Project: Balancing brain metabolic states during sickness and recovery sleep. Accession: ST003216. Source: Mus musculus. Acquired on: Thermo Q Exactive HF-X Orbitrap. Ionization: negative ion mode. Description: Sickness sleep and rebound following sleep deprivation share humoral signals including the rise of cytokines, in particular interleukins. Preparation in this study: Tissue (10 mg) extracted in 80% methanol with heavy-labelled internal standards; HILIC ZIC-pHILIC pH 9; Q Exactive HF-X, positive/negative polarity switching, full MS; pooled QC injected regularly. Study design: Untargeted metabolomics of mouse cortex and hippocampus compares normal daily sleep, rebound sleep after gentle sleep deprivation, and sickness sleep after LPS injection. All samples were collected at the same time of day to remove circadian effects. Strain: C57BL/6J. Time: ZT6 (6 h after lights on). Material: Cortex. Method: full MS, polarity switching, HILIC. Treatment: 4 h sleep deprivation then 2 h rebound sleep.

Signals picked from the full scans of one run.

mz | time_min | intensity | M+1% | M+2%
129.092 | 3.85 | 2.5e6 | - | -
143.108 | 3.90 | 3.4e6 | - | -
103.040 | 3.90 | 1.4e6 | - | -
239.044 | 3.90 | 1.3e6 | 7 | -
107.036 | 3.92 | 1.3e6 | - | -
119.035 | 3.92 | 4.6e5 | - | -
87.045 | 3.96 | 3.8e6 | - | -
169.018 | 3.96 | 2.7e6 | 4 | 4
96.970 | 3.96 | 1.3e6 | - | -
171.139 | 3.98 | 1.6e6 | - | -
417.117 | 3.98 | 5.4e5 | 16 | -
109.041 | 4.00 | 2.0e6 | - | -
107.036 | 4.00 | 1.8e6 | - | -
83.025 | 4.00 | 1.4e6 | - | -
91.030 | 4.00 | 1.1e6 | - | -
120.057 | 4.00 | 7.5e5 | - | -
130.041 | 4.00 | 5.7e5 | - | -
105.046 | 4.00 | 4.6e5 | - | -
131.036 | 4.00 | 3.6e5 | - | -
147.068 | 4.00 | 3.2e5 | - | -
138.020 | 4.02 | 3.8e6 | - | -
219.175 | 4.04 | 3.5e6 | - | -
84.009 | 4.04 | 1.4e6 | - | -
448.040 | 4.05 | 7.3e5 | - | -
267.093 | 4.05 | 7.2e5 | - | -
288.071 | 4.05 | 5.8e5 | - | -
134.034 | 4.05 | 5.0e5 | - | -
533.186 | 4.07 | 2.4e6 | 20 | 4
540.176 | 4.07 | 4.4e5 | - | -
93.035 | 4.09 | 4.2e6 | - | -
143.108 | 4.09 | 3.6e6 | - | -
255.233 | 4.09 | 3.5e6 | - | -
135.044 | 4.09 | 1.6e6 | 7 | -
541.172 | 4.09 | 1.6e6 | 22 | 5
477.177 | 4.09 | 9.3e5 | 18 | -
466.102 | 4.09 | 7.6e5 | 16 | -
85.029 | 4.11 | 1.3e6 | - | -
152.002 | 4.11 | 8.0e5 | - | -
76.970 | 4.11 | 5.1e5 | - | -
140.986 | 4.11 | 4.5e5 | - | -
